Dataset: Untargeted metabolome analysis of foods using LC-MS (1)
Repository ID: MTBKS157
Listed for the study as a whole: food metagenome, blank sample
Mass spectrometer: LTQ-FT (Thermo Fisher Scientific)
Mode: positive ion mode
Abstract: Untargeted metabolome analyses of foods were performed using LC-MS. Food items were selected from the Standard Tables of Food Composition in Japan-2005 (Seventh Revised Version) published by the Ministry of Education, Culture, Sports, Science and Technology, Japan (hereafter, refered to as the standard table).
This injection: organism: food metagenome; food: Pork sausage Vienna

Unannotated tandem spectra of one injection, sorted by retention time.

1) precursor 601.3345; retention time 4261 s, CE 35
m/z 386.4071  11 | 387.3361  18 | 388.4292  22 | 464.3315  10 | 478.1457  15 | 559.2469  12 | 564.7542  16 | 582.4633  38 | 583.3879  100 | 584.3487  10

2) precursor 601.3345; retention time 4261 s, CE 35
m/z 395.1471  4 | 537.3638  6 | 543.3556  3 | 548.3915  3 | 559.4373  4 | 571.7368  3 | 575.3783  6 | 583.3694  100 | 584.3965  42 | 585.3535  4

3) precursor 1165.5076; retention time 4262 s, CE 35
m/z 402.2620  3 | 565.4399  2 | 583.3232  100 | 584.3790  92 | 585.4160  12

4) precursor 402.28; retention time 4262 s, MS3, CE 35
m/z 342.2942  12 | 343.2854  21 | 344.4421  13 | 358.3550  35 | 366.3399  18 | 374.1715  100 | 384.2090  31 | 385.3193  14 | 387.2611  57 | 388.3448  11

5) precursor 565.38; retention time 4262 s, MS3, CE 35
m/z 492.2388  29 | 493.3764  24 | 505.3393  36 | 506.4059  35 | 521.4947  23 | 522.4474  19 | 537.6131  18 | 547.2862  84 | 548.2825  100 | 550.2550  25

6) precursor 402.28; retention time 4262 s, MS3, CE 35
m/z 342.2385  26 | 343.1815  32 | 344.2300  21 | 358.2723  44 | 373.6402  18 | 374.2545  100 | 375.3228  18 | 384.2317  52 | 385.2453  20 | 387.2633  98

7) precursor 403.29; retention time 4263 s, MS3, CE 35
m/z 330.3223  22 | 344.2526  88 | 358.3338  24 | 359.2500  25 | 375.2457  88 | 385.3186  45 | 386.3742  23 | 387.2636  20 | 388.2040  100 | 389.4265  18

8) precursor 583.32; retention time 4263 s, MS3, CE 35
m/z 304.1681  18 | 342.5358  11 | 402.3062  100 | 403.3861  34 | 511.3466  28 | 521.4074  12 | 524.4749  13 | 539.4911  13 | 555.3840  24 | 565.2844  24

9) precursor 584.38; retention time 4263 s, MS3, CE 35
m/z 304.3582  12 | 342.3378  11 | 359.3535  8 | 390.5883  12 | 402.9647  100 | 451.2895  20 | 509.5527  32 | 522.5324  17 | 540.3563  19 | 548.4865  38

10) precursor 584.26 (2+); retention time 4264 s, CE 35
m/z 304.2055  15 | 402.2178  100 | 403.2429  34 | 404.2684  10 | 510.3190  12 | 539.3249  15 | 555.3303  19 | 565.3512  28 | 566.3812  12 | 568.3738  10

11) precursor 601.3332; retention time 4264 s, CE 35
m/z 387.2899  40 | 477.3909  26 | 538.3911  9 | 558.2731  11 | 566.3713  10 | 573.4659  15 | 582.3082  100 | 583.3350  98 | 584.5397  21 | 592.2323  15

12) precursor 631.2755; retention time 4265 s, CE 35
m/z 299.1932  4 | 462.3571  9 | 478.3723  70 | 480.3094  27 | 581.2908  52 | 595.2017  5 | 598.6069  15 | 599.2805  100 | 612.6539  17 | 613.3687  65

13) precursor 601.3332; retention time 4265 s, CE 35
m/z 464.2111  6 | 466.2802  6 | 525.8876  6 | 544.5815  6 | 549.0891  6 | 556.4427  8 | 583.3512  100 | 584.3962  16 | 585.5062  12 | 586.4931  7

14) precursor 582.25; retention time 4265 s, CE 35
m/z 304.2229  14 | 402.2628  100 | 403.3118  10 | 510.3410  14 | 511.4515  10 | 521.4150  9 | 539.3502  17 | 555.3509  22 | 565.3617  30 | 568.4263  11

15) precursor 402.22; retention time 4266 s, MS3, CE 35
m/z 342.1777  22 | 343.2413  26 | 358.4247  40 | 360.2447  19 | 374.2016  100 | 375.2709  17 | 384.2117  40 | 386.5669  20 | 387.2771  86 | 388.3491  22

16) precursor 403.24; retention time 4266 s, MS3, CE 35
m/z 344.2106  98 | 345.4207  23 | 358.2204  24 | 359.3163  28 | 367.2539  29 | 375.2063  100 | 376.3786  20 | 385.1855  32 | 387.2989  30 | 388.3544  81

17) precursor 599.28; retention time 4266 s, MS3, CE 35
m/z 191.9890  9 | 269.2722  8 | 389.2710  11 | 434.4750  16 | 458.0999  26 | 476.2775  100 | 555.3582  14 | 581.3229  62 | 582.3847  51 | 584.3891  18

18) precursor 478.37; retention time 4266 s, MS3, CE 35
m/z 275.9039  3 | 279.0797  4 | 297.3877  7 | 400.1357  2 | 418.6191  4 | 442.3202  5 | 444.8219  3 | 450.4481  54 | 451.3946  4 | 460.3700  100

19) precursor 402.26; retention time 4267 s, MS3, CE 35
m/z 342.0361  24 | 343.2338  22 | 344.2336  13 | 358.1056  42 | 366.3093  12 | 372.3025  9 | 374.1512  100 | 384.2006  33 | 385.3299  18 | 387.2264  92

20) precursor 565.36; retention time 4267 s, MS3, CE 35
m/z 384.4814  17 | 492.3399  32 | 493.5263  12 | 505.3868  21 | 506.3817  17 | 521.3113  18 | 523.3736  20 | 537.5046  31 | 547.3347  100 | 548.4191  23

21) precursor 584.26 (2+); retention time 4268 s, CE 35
m/z 304.2220  16 | 402.2994  100 | 403.3016  35 | 510.3779  11 | 511.4158  10 | 539.3804  13 | 555.3978  19 | 565.3079  27 | 566.3431  16 | 568.3418  9

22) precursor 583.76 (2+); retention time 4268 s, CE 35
m/z 304.1248  13 | 402.2917  100 | 403.2922  28 | 404.2838  7 | 510.3138  7 | 539.3748  14 | 555.3535  15 | 565.3821  27 | 566.3448  12 | 568.3646  9

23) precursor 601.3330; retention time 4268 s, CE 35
m/z 267.1701  12 | 427.2035  13 | 432.4137  11 | 488.0616  16 | 516.1057  22 | 541.3858  11 | 548.1647  11 | 582.3041  38 | 583.3279  100 | 584.2191  10

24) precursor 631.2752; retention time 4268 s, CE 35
m/z 432.1057  2 | 462.2960  6 | 478.3650  23 | 479.4212  6 | 480.2729  20 | 581.3077  62 | 595.3085  3 | 599.2596  81 | 613.1096  100

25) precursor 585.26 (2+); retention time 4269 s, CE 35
m/z 305.2476  11 | 402.2597  45 | 403.2789  100 | 404.3168  26 | 512.4310  10 | 540.4366  15 | 556.4073  20 | 566.3635  36 | 567.4139  17 | 569.3690  12

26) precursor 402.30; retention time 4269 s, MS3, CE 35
m/z 342.1925  17 | 343.3224  38 | 344.3166  13 | 358.3092  36 | 366.2220  15 | 374.2383  100 | 375.3121  25 | 384.2477  37 | 387.3274  76 | 388.2263  22

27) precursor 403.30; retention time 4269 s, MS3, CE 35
m/z 330.2407  34 | 344.2506  79 | 359.3161  39 | 367.2645  30 | 375.1820  100 | 385.2752  52 | 386.2734  20 | 387.5038  37 | 388.2711  85 | 389.3339  19

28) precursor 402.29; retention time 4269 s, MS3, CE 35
m/z 343.2928  49 | 356.3586  25 | 358.2782  44 | 374.2599  98 | 375.3106  25 | 384.2808  41 | 385.3388  20 | 386.5901  36 | 387.2440  100 | 388.2266  22

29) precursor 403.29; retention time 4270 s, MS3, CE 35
m/z 344.2920  100 | 358.3914  29 | 359.3921  42 | 367.2041  26 | 375.1679  100 | 376.0075  25 | 385.2492  33 | 386.2495  26 | 388.2674  94 | 389.1998  17

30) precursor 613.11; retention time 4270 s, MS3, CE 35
m/z 283.2249  17 | 333.2599  22 | 488.4157  32 | 501.3404  14 | 510.6735  28 | 553.5054  28 | 570.4343  100 | 581.4589  43 | 585.4691  13 | 598.5158  65
